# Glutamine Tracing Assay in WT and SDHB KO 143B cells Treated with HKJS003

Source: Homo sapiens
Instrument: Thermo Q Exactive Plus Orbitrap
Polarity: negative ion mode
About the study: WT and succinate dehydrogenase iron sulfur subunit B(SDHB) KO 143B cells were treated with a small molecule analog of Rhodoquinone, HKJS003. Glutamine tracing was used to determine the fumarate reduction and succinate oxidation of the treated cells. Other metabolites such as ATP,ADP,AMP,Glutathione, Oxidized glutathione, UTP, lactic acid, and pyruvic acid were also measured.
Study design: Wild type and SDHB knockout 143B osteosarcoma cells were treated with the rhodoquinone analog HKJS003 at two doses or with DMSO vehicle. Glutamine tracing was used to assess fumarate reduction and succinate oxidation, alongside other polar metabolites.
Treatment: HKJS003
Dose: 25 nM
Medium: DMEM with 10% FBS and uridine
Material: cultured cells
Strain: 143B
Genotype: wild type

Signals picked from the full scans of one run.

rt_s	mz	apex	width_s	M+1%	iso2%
691	371.018	7.5e4	37	-	-
692	376.035	1.6e5	39	-	-
692	97.003	8.2e4	9	-	-
693	422.088	7.5e4	10	15	-
694	375.038	2.5e5	39	-	-
694	401.993	1.1e5	38	-	-
694	136.961	6.3e4	58	-	-
695	344.063	6.2e4	44	-	-
695	372.016	6.1e4	39	-	-
695	136.990	6.0e4	25	-	-
697	408.007	5.1e4	35	-	-
698	343.066	9.5e4	38	-	-
698	219.007	5.9e4	17	-	-
701	95.916	1.7e5	25	-	-
701	196.928	6.3e4	6	-	-
701	407.010	6.2e4	44	-	-
701	106.036	6.0e4	15	-	-
701	140.965	5.1e4	12	-	-
704	170.996	5.6e4	36	-	-
704	112.998	5.1e4	25	-	-
704	146.965	5.1e4	13	-	-
705	189.041	7.6e4	20	-	-
705	172.070	6.7e4	19	-	-
705	141.066	6.2e4	81	-	-
705	206.068	6.1e4	10	-	-
705	92.928	5.8e4	13	-	-
705	180.041	4.9e4	10	-	-
707	265.148	8.9e4	13	-	-
707	169.123	6.2e4	39	-	-
707	187.073	6.0e4	15	-	-
707	146.046	5.9e4	16	-	-
707	84.027	5.6e4	15	-	-
707	108.032	5.1e4	12	-	-
707	167.045	5.1e4	6	-	-
708	76.003	1.2e5	15	-	-
708	84.019	1.0e5	12	-	-
708	218.068	8.6e4	19	-	-
708	79.029	8.1e4	13	-	-
708	159.893	7.3e4	67	-	-
708	94.040	7.3e4	16	-	-
